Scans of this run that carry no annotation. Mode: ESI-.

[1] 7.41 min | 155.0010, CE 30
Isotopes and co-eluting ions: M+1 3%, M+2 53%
- Top (above 70% of base peak): 59.0128
- Low (below 10%): 58.9835

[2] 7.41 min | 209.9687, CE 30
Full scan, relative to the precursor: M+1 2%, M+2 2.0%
- Top (above 70% of base peak): 124.9905
- Low (below 10%): 61.9873 209.9686

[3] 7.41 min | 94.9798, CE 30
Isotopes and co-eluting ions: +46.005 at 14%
- Top (above 70% of base peak): 76.9691 94.9799
- Mid (10-30%): 79.9565

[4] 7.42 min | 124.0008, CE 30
- Top (above 70% of base peak): 94.9799
- High (30-70%): 79.9564
- Mid (10-30%): 106.9799

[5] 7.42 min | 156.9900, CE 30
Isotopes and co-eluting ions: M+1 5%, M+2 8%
- Top (above 70% of base peak): 59.0128

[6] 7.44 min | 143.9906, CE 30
- Top (above 70% of base peak): 74.0238
- Mid (10-30%): 61.9873 100.0758
- Low (below 10%): 71.0997 84.0446 117.0385

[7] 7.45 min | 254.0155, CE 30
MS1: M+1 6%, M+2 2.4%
- Top (above 70% of base peak): 61.9873

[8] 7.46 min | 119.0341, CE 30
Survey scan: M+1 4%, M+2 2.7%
- Top (above 70% of base peak): 79.9564
- High (30-70%): 50.9833 61.9873 65.9322 79.0727

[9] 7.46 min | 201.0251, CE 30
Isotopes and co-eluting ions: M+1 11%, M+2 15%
- Top (above 70% of base peak): 59.0128
- High (30-70%): 201.0252
- Mid (10-30%): 157.0351

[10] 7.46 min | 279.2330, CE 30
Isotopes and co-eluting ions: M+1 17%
- Top (above 70% of base peak): 279.2331
- Low (below 10%): 278.9287

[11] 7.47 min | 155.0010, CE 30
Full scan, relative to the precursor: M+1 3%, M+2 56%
- Top (above 70% of base peak): 59.0128

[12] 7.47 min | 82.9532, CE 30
- Top (above 70% of base peak): 82.9533
- Low (below 10%): 66.9583

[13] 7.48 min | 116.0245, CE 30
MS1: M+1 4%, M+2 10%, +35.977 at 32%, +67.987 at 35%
- Top (above 70% of base peak): 116.0246
- Mid (10-30%): 89.0136
- Low (below 10%): 65.0135

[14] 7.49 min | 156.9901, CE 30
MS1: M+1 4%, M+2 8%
- Top (above 70% of base peak): 59.0128

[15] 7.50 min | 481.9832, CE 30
- Top (above 70% of base peak): 235.9737
- High (30-70%): 59.0128 141.0161
- Mid (10-30%): 279.2328
- Low (below 10%): 61.9873 88.9248 106.8993 191.9835 219.9783 349.0547

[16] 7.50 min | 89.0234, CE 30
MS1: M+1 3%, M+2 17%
- Top (above 70% of base peak): 89.0235
- Low (below 10%): 62.0025 71.0129 87.0078

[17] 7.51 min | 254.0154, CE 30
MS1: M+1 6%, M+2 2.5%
- Top (above 70% of base peak): 61.9873

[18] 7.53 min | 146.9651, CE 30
- Top (above 70% of base peak): 61.9873
- Low (below 10%): 61.9555 85.8942

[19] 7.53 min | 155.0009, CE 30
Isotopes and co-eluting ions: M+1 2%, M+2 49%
- Top (above 70% of base peak): 59.0128
- Low (below 10%): 58.9835

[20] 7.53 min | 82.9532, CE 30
- Top (above 70% of base peak): 82.9532
- Low (below 10%): 66.9582

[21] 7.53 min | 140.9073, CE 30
- Top (above 70% of base peak): 59.0128
- Low (below 10%): 76.8841 112.9871 117.0535

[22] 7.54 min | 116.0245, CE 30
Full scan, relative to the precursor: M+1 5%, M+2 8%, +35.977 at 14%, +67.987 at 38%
- Top (above 70% of base peak): 116.0246
- Mid (10-30%): 89.0136
- Low (below 10%): 65.0134

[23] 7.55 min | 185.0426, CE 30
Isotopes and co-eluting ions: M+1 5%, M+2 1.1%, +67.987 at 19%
- Top (above 70% of base peak): 103.0392
- Mid (10-30%): 59.0128
- Low (below 10%): 159.0143

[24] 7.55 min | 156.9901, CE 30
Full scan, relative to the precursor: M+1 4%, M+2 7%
- Top (above 70% of base peak): 59.0128

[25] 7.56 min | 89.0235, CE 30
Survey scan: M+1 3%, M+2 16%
- Top (above 70% of base peak): 89.0235
- Low (below 10%): 61.0068 62.0026 71.0129 87.0078

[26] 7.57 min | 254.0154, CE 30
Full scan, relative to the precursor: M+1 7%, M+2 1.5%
- Top (above 70% of base peak): 61.9874

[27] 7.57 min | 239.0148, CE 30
- Top (above 70% of base peak): 59.0128 61.9873
- High (30-70%): 112.9847 145.0276
- Mid (10-30%): 141.0162 195.1387 196.9783 223.0281
- Low (below 10%): 68.9947 178.9676

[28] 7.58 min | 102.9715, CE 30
- Top (above 70% of base peak): 59.0128
- Low (below 10%): 73.0285

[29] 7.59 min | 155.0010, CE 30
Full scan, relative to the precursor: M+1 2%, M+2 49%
- Top (above 70% of base peak): 59.0128

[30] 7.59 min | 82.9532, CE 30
- Top (above 70% of base peak): 82.9532
- Low (below 10%): 66.9582

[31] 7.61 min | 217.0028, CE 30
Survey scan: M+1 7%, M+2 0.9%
- Top (above 70% of base peak): 59.0128
- High (30-70%): 174.9919 217.0029
- Low (below 10%): 173.0125

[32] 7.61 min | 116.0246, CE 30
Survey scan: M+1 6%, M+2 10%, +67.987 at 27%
- Top (above 70% of base peak): 116.0246
- Mid (10-30%): 89.0136
- Low (below 10%): 65.0135

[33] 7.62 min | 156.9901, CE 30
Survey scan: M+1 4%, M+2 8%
- Top (above 70% of base peak): 59.0128

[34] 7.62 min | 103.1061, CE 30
- Top (above 70% of base peak): 59.0128
- Low (below 10%): 73.0285

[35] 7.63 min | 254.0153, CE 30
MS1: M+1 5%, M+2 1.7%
- Top (above 70% of base peak): 61.9874

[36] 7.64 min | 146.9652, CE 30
- Top (above 70% of base peak): 61.9873
- Low (below 10%): 61.9557 146.9654

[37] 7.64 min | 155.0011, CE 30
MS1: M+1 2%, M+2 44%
- Top (above 70% of base peak): 59.0128
- Low (below 10%): 58.9835

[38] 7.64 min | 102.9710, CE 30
- Top (above 70% of base peak): 59.0128
- Low (below 10%): 73.0286

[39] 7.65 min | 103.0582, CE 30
- Top (above 70% of base peak): 143.5313 159.9268 173.6830 232.2649 239.8315 267.1056 310.0659 352.0069 424.8311 1402.1635

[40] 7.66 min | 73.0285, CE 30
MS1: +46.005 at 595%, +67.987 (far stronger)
- Top (above 70% of base peak): 73.0285
- Low (below 10%): 55.0178

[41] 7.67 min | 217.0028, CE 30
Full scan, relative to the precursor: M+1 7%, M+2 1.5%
- Top (above 70% of base peak): 59.0128
- High (30-70%): 174.9920 217.0029
- Low (below 10%): 173.0127

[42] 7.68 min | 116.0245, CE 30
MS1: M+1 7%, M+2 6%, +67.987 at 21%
- Top (above 70% of base peak): 116.0245
- Mid (10-30%): 89.0136
- Low (below 10%): 59.0128 65.0135

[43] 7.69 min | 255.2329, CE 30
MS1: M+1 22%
- Top (above 70% of base peak): 255.2331
- Low (below 10%): 61.9873

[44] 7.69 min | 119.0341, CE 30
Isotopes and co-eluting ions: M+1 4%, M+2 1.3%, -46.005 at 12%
- Top (above 70% of base peak): 119.0340
- High (30-70%): 61.9873 72.9920
- Mid (10-30%): 59.0128 62.0497

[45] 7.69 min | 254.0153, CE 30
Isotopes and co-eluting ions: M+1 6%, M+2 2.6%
- Top (above 70% of base peak): 61.9873

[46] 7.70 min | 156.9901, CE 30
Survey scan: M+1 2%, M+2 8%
- Top (above 70% of base peak): 59.0128

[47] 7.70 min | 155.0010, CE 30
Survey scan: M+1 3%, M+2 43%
- Top (above 70% of base peak): 59.0129

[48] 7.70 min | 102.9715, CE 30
- Top (above 70% of base peak): 59.0128
- Low (below 10%): 73.0285

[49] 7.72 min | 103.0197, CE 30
- Top (above 70% of base peak): 59.0128

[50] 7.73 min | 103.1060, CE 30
- Top (above 70% of base peak): 59.0128
- Low (below 10%): 73.0285

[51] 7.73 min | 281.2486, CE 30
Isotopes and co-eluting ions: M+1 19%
- Top (above 70% of base peak): 281.2488
- Low (below 10%): 112.9872

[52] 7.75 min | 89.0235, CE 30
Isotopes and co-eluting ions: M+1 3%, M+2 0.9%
- Top (above 70% of base peak): 89.0235
- Low (below 10%): 71.0129 87.0078

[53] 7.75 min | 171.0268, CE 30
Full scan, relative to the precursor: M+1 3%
- Top (above 70% of base peak): 89.0235
- Low (below 10%): 129.0036

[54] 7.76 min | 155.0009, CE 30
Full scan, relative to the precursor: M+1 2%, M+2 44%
- Top (above 70% of base peak): 59.0128

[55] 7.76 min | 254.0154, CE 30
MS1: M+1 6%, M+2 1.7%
- Top (above 70% of base peak): 61.9873

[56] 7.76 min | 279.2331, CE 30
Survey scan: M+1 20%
- Top (above 70% of base peak): 279.2332

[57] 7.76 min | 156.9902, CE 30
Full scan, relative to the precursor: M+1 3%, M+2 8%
- Top (above 70% of base peak): 59.0128
- Low (below 10%): 89.0235

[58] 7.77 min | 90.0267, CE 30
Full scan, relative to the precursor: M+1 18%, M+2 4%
- Top (above 70% of base peak): 90.0268
- Low (below 10%): 72.0162 86.8702 88.0112

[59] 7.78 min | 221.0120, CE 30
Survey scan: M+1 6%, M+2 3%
- Top (above 70% of base peak): 221.0121
- Mid (10-30%): 148.9904
- Low (below 10%): 59.0128 178.9850

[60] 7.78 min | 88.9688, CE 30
- Top (above 70% of base peak): 71.0128 87.0078

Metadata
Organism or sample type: Mus musculus
Mass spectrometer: Thermo Q Exactive HF-X Orbitrap
Preparation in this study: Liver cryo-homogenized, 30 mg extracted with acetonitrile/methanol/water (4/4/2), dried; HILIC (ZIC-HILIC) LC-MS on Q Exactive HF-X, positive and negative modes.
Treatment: fasting 18 h
Extract: acetonitrile/methanol/water 4/4/2
Genotype: hepatic Pptc7 knockout
Material: Liver
Method: HILIC negative mode
Project: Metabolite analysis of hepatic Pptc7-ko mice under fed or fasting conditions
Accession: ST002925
